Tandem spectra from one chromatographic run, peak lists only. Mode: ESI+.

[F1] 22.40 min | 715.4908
MZ: [129.9875, 226.9520, 242.9235, 575.5034, 576.5118, 715.4988]
y: [0.03, 0.03, 0.03, 0.05, 0.03, 1.00]

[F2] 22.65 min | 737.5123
MZ: [90.9770, 164.0081, 226.9526, 265.9637, 430.9142, 737.5118]
y: [0.07, 0.05, 0.16, 0.07, 0.04, 1.00]

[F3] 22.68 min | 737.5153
MZ: [90.9775, 226.9526, 265.9631, 737.5121]
y: [0.07, 0.06, 0.03, 1.00]

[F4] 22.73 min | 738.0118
MZ: [90.9770, 129.9882, 226.9523, 265.9633, 362.9277, 401.9398, 738.0148]
y: [0.07, 0.05, 0.12, 0.09, 0.04, 0.06, 1.00]

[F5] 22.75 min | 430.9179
MZ: [90.9771, 158.9648, 226.9525, 429.3205]
y: [0.66, 0.85, 1.00, 0.21]

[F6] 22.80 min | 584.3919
MZ: [90.9771, 129.9890, 226.9527, 242.9264, 265.9634, 584.3911]
y: [0.04, 0.03, 0.09, 0.09, 0.04, 1.00]

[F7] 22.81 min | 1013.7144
MZ: [90.9770, 129.9879, 158.9655, 226.9529, 265.9633, 362.9278, 401.9402, 430.9159, 469.9262, 605.9031, 1013.7133]
y: [0.15, 0.16, 0.10, 0.14, 0.11, 0.09, 0.08, 0.07, 0.11, 0.05, 1.00]

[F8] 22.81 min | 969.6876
MZ: [90.9775, 158.9648, 226.9515, 362.9276, 430.9148, 765.4716, 969.6880]
y: [0.07, 0.04, 0.06, 0.04, 0.07, 0.04, 1.00]

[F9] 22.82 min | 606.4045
MZ: [85.9981, 90.9770, 129.9882, 158.9641, 226.9522, 265.9637, 401.9388, 606.4052]
y: [0.06, 0.14, 0.14, 0.03, 0.22, 0.51, 0.04, 1.00]

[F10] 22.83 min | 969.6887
MZ: [90.9770, 158.9650, 198.9762, 226.9519, 265.9646, 362.9285, 430.9144, 765.4653, 969.6868]
y: [0.06, 0.04, 0.03, 0.08, 0.03, 0.04, 0.04, 0.04, 1.00]

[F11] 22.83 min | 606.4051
MZ: [85.9981, 90.9769, 129.9879, 158.9646, 226.9515, 265.9634, 401.9394, 606.4042]
y: [0.05, 0.13, 0.10, 0.03, 0.17, 0.38, 0.04, 1.00]

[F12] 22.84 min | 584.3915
MZ: [90.9770, 129.9879, 226.9526, 242.9260, 265.9635, 584.3920]
y: [0.04, 0.04, 0.10, 0.09, 0.06, 1.00]

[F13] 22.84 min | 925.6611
MZ: [90.9768, 158.9645, 226.9524, 265.9651, 925.6620]
y: [0.04, 0.03, 0.06, 0.03, 1.00]

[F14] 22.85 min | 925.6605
MZ: [90.9770, 129.9880, 158.9651, 226.9520, 925.6602]
y: [0.04, 0.03, 0.04, 0.08, 1.00]

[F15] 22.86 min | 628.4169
MZ: [628.4167, 628.7565]
y: [1.00, 0.03]

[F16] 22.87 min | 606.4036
MZ: [85.9982, 90.9771, 129.9880, 158.9642, 226.9522, 265.9633, 362.9269, 401.9380, 606.4035]
y: [0.11, 0.16, 0.21, 0.05, 0.32, 0.57, 0.06, 0.05, 1.00]

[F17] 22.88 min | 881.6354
MZ: [90.9769, 226.9534, 265.9633, 881.6345]
y: [0.04, 0.05, 0.03, 1.00]

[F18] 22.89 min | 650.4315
MZ: [242.9265, 265.9630, 650.4308]
y: [0.06, 0.05, 1.00]

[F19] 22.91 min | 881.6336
MZ: [90.9766, 226.9527, 265.9632, 881.6355]
y: [0.06, 0.09, 0.04, 1.00]

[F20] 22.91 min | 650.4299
MZ: [90.9761, 226.9525, 242.9257, 650.4307]
y: [0.05, 0.07, 0.08, 1.00]

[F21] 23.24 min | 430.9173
MZ: [90.9770, 158.9648, 226.9524, 429.3193]
y: [0.61, 0.85, 1.00, 0.14]

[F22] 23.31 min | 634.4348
MZ: [90.9772, 158.9648, 226.9523, 294.9390, 362.9275, 430.9166, 634.4353]
y: [0.47, 0.10, 1.00, 0.08, 0.26, 0.08, 0.23]

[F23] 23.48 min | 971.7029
MZ: [90.9771, 158.9651, 226.9528, 294.9407, 362.9276, 430.9160, 498.9028, 971.7034]
y: [0.10, 0.06, 0.09, 0.03, 0.08, 0.11, 0.03, 1.00]

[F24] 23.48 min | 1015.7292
MZ: [90.9770, 129.9881, 158.9659, 226.9521, 265.9634, 362.9265, 401.9402, 430.9169, 469.9278, 1015.7308]
y: [0.06, 0.04, 0.04, 0.06, 0.03, 0.02, 0.04, 0.04, 0.03, 1.00]

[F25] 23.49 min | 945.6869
MZ: [90.9771, 129.9887, 158.9651, 226.9531, 265.9644, 362.9265, 401.9386, 430.9163, 469.9266, 943.6477, 945.6883]
y: [0.31, 0.13, 0.10, 0.24, 0.12, 0.09, 0.19, 0.11, 0.12, 0.07, 1.00]

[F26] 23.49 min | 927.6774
MZ: [90.9770, 158.9655, 226.9529, 927.6777]
y: [0.04, 0.03, 0.06, 1.00]

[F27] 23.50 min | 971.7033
MZ: [90.9767, 158.9647, 226.9528, 362.9275, 430.9155, 566.8915, 971.7023]
y: [0.04, 0.02, 0.02, 0.02, 0.04, 0.01, 1.00]

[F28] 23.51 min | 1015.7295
MZ: [90.9769, 129.9880, 158.9645, 226.9523, 265.9655, 362.9273, 401.9375, 430.9149, 469.9258, 733.4736, 1015.7293]
y: [0.05, 0.04, 0.02, 0.03, 0.02, 0.02, 0.03, 0.02, 0.03, 0.02, 1.00]

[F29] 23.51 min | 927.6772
MZ: [90.9773, 226.9522, 645.4182, 927.6768]
y: [0.02, 0.02, 0.01, 1.00]

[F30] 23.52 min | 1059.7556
MZ: [226.9526, 777.4993, 1059.7552]
y: [0.04, 0.02, 1.00]

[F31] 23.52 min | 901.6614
MZ: [90.9771, 226.9536, 765.4694, 899.6290, 901.6606]
y: [0.06, 0.08, 0.05, 0.06, 1.00]

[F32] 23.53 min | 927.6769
MZ: [90.9767, 158.9649, 226.9523, 265.9630, 645.4176, 717.4427, 927.6768]
y: [0.01, 0.01, 0.02, 0.01, 0.01, 0.01, 1.00]

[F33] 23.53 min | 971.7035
MZ: [90.9769, 158.9651, 226.9521, 362.9265, 430.9148, 498.9028, 761.4678, 971.7030]
y: [0.03, 0.02, 0.02, 0.02, 0.03, 0.01, 0.01, 1.00]

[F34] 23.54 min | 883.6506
MZ: [90.9768, 226.9525, 265.9634, 883.6517]
y: [0.01, 0.01, 0.01, 1.00]

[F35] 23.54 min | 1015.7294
MZ: [90.9769, 129.9878, 158.9653, 226.9520, 265.9640, 362.9276, 401.9392, 430.9156, 469.9287, 1015.7288]
y: [0.05, 0.03, 0.02, 0.02, 0.02, 0.02, 0.02, 0.03, 0.02, 1.00]

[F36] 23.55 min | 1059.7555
MZ: [90.9767, 158.9639, 226.9536, 1059.7551]
y: [0.04, 0.03, 0.06, 1.00]

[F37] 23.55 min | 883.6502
MZ: [226.9527, 883.6511]
y: [0.01, 1.00]

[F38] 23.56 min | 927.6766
MZ: [90.9768, 226.9529, 265.9627, 645.4214, 927.6779]
y: [0.01, 0.01, 0.01, 0.01, 1.00]

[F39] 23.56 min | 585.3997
MZ: [226.9527, 585.3997]
y: [0.02, 1.00]

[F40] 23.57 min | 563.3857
MZ: [90.9770, 158.9644, 226.9523, 294.9398, 362.9292, 561.3995, 563.3868]
y: [0.16, 0.05, 0.48, 0.06, 0.08, 0.07, 1.00]

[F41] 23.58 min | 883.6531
MZ: [90.9777, 883.6511]
y: [0.01, 1.00]

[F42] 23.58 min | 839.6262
MZ: [90.9771, 158.9646, 226.9525, 265.9636, 294.9396, 362.9283, 430.9166, 839.6254]
y: [0.11, 0.03, 0.11, 0.02, 0.02, 0.08, 0.07, 1.00]

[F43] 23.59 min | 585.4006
MZ: [90.9771, 226.9531, 242.9276, 585.3990]
y: [0.01, 0.02, 0.01, 1.00]

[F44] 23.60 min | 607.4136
MZ: [85.9978, 90.9768, 129.9882, 226.9525, 265.9636, 266.9664, 401.9379, 605.4266, 607.4128]
y: [0.03, 0.04, 0.04, 0.09, 0.17, 0.01, 0.02, 0.02, 1.00]

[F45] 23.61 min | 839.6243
MZ: [90.9771, 158.9649, 226.9531, 227.9568, 294.9419, 362.9283, 430.9158, 839.6239]
y: [0.05, 0.01, 0.05, 0.01, 0.01, 0.04, 0.03, 1.00]

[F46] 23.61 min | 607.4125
MZ: [85.9978, 90.9768, 129.9881, 197.9757, 226.9524, 265.9637, 266.9672, 362.9276, 401.9396, 605.4254, 607.4123]
y: [0.01, 0.04, 0.04, 0.01, 0.06, 0.13, 0.01, 0.01, 0.01, 0.01, 1.00]

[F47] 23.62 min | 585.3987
MZ: [90.9775, 226.9524, 242.9271, 265.9640, 585.3983]
y: [0.02, 0.03, 0.02, 0.02, 1.00]

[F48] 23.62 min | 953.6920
MZ: [226.9521, 265.9636, 953.6923]
y: [0.05, 0.07, 1.00]

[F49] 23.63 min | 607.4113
MZ: [85.9982, 90.9768, 129.9879, 226.9517, 227.2015, 265.9634, 362.9286, 605.4254, 607.4122]
y: [0.01, 0.03, 0.02, 0.06, 0.01, 0.11, 0.01, 0.01, 1.00]

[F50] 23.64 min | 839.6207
MZ: [90.9770, 158.9649, 226.9520, 294.9403, 362.9277, 430.9141, 839.6236]
y: [0.08, 0.04, 0.11, 0.02, 0.08, 0.07, 1.00]

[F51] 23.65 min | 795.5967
MZ: [265.9631, 659.5577, 795.5977]
y: [0.02, 0.03, 1.00]

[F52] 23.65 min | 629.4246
MZ: [629.4252]
y: [1.00]

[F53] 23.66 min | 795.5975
MZ: [90.9771, 659.5607, 795.5969]
y: [0.01, 0.02, 1.00]

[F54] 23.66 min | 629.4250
MZ: [227.2017, 629.4253]
y: [0.02, 1.00]

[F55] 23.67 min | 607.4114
MZ: [85.9981, 90.9769, 129.9882, 226.9521, 265.9637, 605.4218, 607.4124]
y: [0.02, 0.04, 0.06, 0.09, 0.18, 0.02, 1.00]

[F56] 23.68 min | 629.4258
MZ: [227.2015, 309.2801, 629.4256]
y: [0.02, 0.01, 1.00]

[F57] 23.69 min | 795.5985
MZ: [226.9512, 659.5608, 795.5977]
y: [0.02, 0.02, 1.00]

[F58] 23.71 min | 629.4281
MZ: [629.4260, 629.9274]
y: [1.00, 0.73]

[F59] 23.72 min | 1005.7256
MZ: [1005.7244]
y: [1.00]

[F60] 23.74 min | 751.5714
MZ: [749.5139, 751.5703]
y: [0.02, 1.00]

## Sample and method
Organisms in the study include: Alphaproteobacteria, Gammaproteobacteria, Epsilonproteobacteria, Rubrobacteridae
Instrument: maXis
Material: bacterial cells
Extract: acetone extract of biomass
Method: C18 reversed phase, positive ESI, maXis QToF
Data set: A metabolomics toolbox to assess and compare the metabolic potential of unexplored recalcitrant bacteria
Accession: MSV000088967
